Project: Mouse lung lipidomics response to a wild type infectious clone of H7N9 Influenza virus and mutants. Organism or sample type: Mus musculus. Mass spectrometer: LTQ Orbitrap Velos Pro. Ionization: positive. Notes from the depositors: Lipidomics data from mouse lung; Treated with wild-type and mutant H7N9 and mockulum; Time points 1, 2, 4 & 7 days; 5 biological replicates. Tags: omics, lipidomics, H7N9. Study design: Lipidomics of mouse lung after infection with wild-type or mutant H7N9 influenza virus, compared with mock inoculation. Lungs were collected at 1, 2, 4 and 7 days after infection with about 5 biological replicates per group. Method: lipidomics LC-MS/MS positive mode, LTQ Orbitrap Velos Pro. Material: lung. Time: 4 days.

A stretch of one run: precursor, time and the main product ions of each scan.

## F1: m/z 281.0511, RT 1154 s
(95.0944, 5)
(123.0568, 4)
(139.1489, 5)
(149.0712, 5)
(179.1451, 5)
(185.2109, 5)
(221.0869, 8)
(235.2961, 8)
(239.9667, 4)
(245.2278, 28)
(246.2419, 11)
(262.2505, 7)
(263.2393, 100)
(264.1672, 23)

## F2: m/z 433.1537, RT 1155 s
(215.0969, 10)
(223.0507, 6)
(244.9554, 7)
(271.1172, 12)
(279.0475, 25)
(320.9674, 34)
(322.9069, 8)
(335.1579, 100)
(345.0833, 5)
(377.0921, 94)
(415.3294, 5)

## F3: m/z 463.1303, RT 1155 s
(113.0520, 24)
(141.0825, 5)
(171.0994, 32)
(289.2145, 5)
(307.1838, 17)
(334.2280, 6)
(401.2512, 12)
(406.1424, 7)
(419.2651, 76)
(419.9445, 5)
(421.2314, 11)
(445.5216, 25)
(446.3082, 44)
(447.1689, 100)

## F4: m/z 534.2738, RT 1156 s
(124.0755, 9)
(271.2046, 5)
(279.1139, 11)
(321.0286, 9)
(335.1768, 18)
(367.2834, 8)
(377.0912, 30)
(433.1537, 100)
(454.3542, 5)

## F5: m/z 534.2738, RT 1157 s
(433.1415, 100)
(478.2115, 43)
(489.1054, 18)

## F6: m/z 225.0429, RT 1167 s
(137.1240, 4)
(165.0876, 6)
(179.1764, 8)
(183.1440, 14)
(189.2072, 6)
(207.1405, 23)
(208.9694, 100)

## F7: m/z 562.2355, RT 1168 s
(313.3078, 72)
(324.0704, 25)
(364.2859, 17)
(390.2264, 32)
(421.3266, 44)
(462.7886, 21)
(499.2705, 24)
(502.2957, 20)
(503.3245, 24)
(504.3306, 45)
(506.3715, 18)
(517.2926, 38)
(543.7271, 16)
(544.4872, 100)

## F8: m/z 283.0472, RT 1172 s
(104.9926, 1)
(240.9680, 1)
(248.9819, 1)
(252.2690, 2)
(264.2702, 2)
(265.2554, 1)
(267.0165, 1)
(283.0485, 100)

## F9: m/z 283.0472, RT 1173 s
(123.1302, 6)
(185.1501, 4)
(223.1111, 6)
(227.1049, 5)
(241.2185, 10)
(242.0314, 4)
(247.2249, 23)
(252.2976, 5)
(264.2328, 16)
(265.1646, 100)
(266.1062, 11)
(267.0643, 17)

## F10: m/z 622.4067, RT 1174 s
(184.0307, 100)
(481.4326, 4)
(496.3885, 13)
(604.5075, 11)

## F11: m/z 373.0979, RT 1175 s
(197.0406, 7)
(268.9957, 12)
(270.9785, 5)
(283.0478, 4)
(283.2630, 33)
(284.2661, 9)
(285.0098, 21)
(286.0106, 13)
(287.0065, 100)
(301.0591, 6)
(357.0676, 63)

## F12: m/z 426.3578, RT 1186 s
(241.1764, 9)
(247.1978, 13)
(255.1308, 12)
(265.2506, 28)
(269.1211, 15)
(283.1489, 18)
(297.1831, 16)
(311.2014, 12)
(325.2811, 7)
(363.2701, 6)
(367.2681, 100)
(381.2970, 35)
(408.2143, 12)
(409.2928, 8)

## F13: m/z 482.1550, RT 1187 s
(104.0610, 16)
(140.9124, 6)
(180.9658, 5)
(239.9809, 9)
(241.0759, 6)
(283.1924, 4)
(341.3963, 9)
(419.3149, 9)
(421.3297, 9)
(422.2694, 9)
(437.3034, 25)
(439.4661, 5)
(464.2644, 73)
(465.4092, 100)

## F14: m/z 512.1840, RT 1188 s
(224.9960, 8)
(299.0091, 9)
(300.0959, 5)
(301.0215, 7)
(373.0398, 12)
(374.1375, 7)
(375.0377, 30)
(448.0989, 7)
(449.0796, 71)
(466.3568, 32)
(467.0977, 100)
(493.3413, 9)
(494.3690, 5)
(495.4361, 5)

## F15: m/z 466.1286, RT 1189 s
(170.9869, 4)
(172.0554, 5)
(239.0555, 13)
(403.3133, 10)
(420.3675, 4)
(421.3247, 100)
(447.3836, 8)
(448.3073, 26)
(449.2793, 28)

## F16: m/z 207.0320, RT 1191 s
(125.0711, 29)
(164.9299, 2)
(190.9999, 2)
(192.9790, 4)
(207.0322, 100)

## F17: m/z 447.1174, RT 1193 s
(149.0450, 43)
(151.0419, 19)
(167.0552, 9)
(225.0434, 8)
(326.9808, 11)
(341.0164, 13)
(342.0191, 12)
(343.0157, 71)
(359.0292, 18)
(360.0299, 18)
(361.0262, 100)

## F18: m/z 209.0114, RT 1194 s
(93.0367, 52)
(160.8414, 58)
(180.1482, 52)
(181.0805, 59)
(191.1178, 100)
(191.1426, 96)
(191.1821, 82)
(192.9802, 97)
(207.0294, 59)

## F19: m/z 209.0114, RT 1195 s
(131.0647, 4)
(133.0173, 7)
(135.0823, 7)
(149.0431, 19)
(151.0994, 14)
(167.1029, 13)
(177.0531, 4)
(181.1270, 11)
(191.0753, 86)
(192.9479, 100)

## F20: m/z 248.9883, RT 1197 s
(85.1154, 9)
(123.0598, 22)
(165.1541, 13)
(187.1286, 13)
(189.1330, 20)
(203.1656, 19)
(204.1403, 8)
(205.0150, 26)
(205.9514, 9)
(207.0741, 50)
(208.1168, 73)
(221.9673, 14)
(231.1849, 100)
(232.1339, 8)

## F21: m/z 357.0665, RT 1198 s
(113.1330, 4)
(114.9813, 16)
(133.0532, 7)
(227.1027, 6)
(245.1143, 36)
(266.9765, 18)
(268.0695, 18)
(269.0103, 100)
(297.3313, 7)
(312.2541, 10)
(339.2154, 18)
(340.3534, 8)
(341.1094, 14)

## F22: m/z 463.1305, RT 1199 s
(148.9877, 6)
(196.9939, 17)
(257.0941, 45)
(313.2892, 19)
(351.3677, 7)
(371.0866, 9)
(381.2952, 11)
(403.3118, 14)
(405.3733, 6)
(407.1825, 11)
(418.2029, 11)
(444.4090, 12)
(445.2643, 68)
(446.0992, 100)

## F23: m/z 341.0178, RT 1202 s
(209.1391, 10)
(267.2522, 17)
(281.2421, 100)
(282.1964, 17)
(295.1798, 11)
(296.0735, 9)
(296.9460, 7)
(299.1213, 30)
(305.1674, 9)
(322.2958, 8)
(323.1880, 76)
(324.2496, 34)
(325.0618, 47)
(326.0650, 25)

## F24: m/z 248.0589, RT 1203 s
(123.0089, 8)
(136.0505, 8)
(165.1672, 6)
(185.1305, 9)
(188.2252, 20)
(190.1706, 17)
(192.0187, 10)
(204.0905, 15)
(204.9578, 26)
(206.2583, 13)
(207.0289, 100)
(209.0732, 11)
(230.1563, 27)
(231.0916, 20)

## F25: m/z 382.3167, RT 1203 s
(100.1112, 4)
(103.0754, 100)
(137.8351, 5)
(232.2715, 5)
(248.7970, 5)
(253.2756, 5)
(255.9106, 4)
(336.2420, 4)
(379.0031, 5)
(382.3149, 9)

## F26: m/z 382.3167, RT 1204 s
(103.0597, 100)
(175.0813, 53)
(322.2947, 5)
(337.3129, 23)
(346.2215, 4)
(364.3087, 52)
(365.2781, 16)

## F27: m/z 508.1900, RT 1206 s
(148.9532, 11)
(166.9020, 8)
(223.0140, 15)
(297.0227, 17)
(371.0623, 35)
(445.0953, 63)
(461.8109, 7)
(463.0247, 100)

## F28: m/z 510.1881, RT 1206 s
(104.1070, 55)
(184.0732, 100)
(492.3458, 6)

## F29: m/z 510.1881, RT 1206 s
(149.0087, 5)
(183.9997, 10)
(223.0575, 6)
(297.0468, 5)
(299.0606, 7)
(371.1452, 5)
(372.1246, 5)
(373.0597, 26)
(447.0712, 60)
(465.0111, 100)
(492.3268, 42)

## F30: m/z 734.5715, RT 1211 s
(183.9973, 100)
(549.5223, 14)
(716.3984, 11)
